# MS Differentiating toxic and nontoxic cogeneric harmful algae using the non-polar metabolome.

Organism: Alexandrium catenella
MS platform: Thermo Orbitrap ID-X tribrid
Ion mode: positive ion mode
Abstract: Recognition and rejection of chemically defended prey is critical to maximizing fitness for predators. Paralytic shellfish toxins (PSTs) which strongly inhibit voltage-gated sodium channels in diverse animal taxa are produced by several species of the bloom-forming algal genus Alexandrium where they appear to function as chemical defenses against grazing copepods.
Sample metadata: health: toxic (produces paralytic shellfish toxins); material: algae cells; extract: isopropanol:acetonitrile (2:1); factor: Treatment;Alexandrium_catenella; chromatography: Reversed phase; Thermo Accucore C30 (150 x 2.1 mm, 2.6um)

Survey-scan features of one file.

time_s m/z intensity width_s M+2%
443 1575.143 7.9e5 3 44
443 935.653 7.5e5 5 -
443 1543.112 7.1e5 2 -
443 952.854 6.8e5 3 -
443 1071.741 6.3e5 2 -
443 1447.158 5.9e5 3 -
443 937.826 5.6e5 2 -
443 1691.325 5.0e5 4 -
443 1430.046 4.4e5 3 -
443 1160.886 4.1e5 4 -
443 1429.988 3.8e5 3 -
444 872.771 3.6e6 4 20
444 793.632 2.2e6 3 -
444 791.686 1.4e6 3 -
444 887.732 1.0e6 3 -
444 817.711 9.8e5 4 -
444 1186.901 6.5e5 3 -
444 936.823 5.5e5 3 -
444 844.739 5.3e5 3 -
444 1127.883 5.1e5 2 -
444 1493.066 3.7e5 3 -
444 992.770 4.4e6 3 25
444 968.761 3.3e6 3 -
444 978.755 2.5e6 3 28
444 845.663 1.0e6 2 -
444 1537.172 7.6e5 3 -
444 971.710 7.5e5 2 -
444 869.743 4.8e5 2 -
444 1661.364 4.7e5 3 -
444 1531.080 3.9e5 3 -
445 842.714 3.7e6 5 -
445 910.786 3.3e6 7 19
445 924.802 1.8e6 4 -
445 1644.124 1.0e6 3 85
445 888.766 3.9e5 2 -
445 919.758 3.7e6 3 -
445 1505.015 3.5e6 3 50
445 946.785 1.7e6 4 -
445 1819.386 1.4e6 4 -
445 956.791 1.0e6 7 -
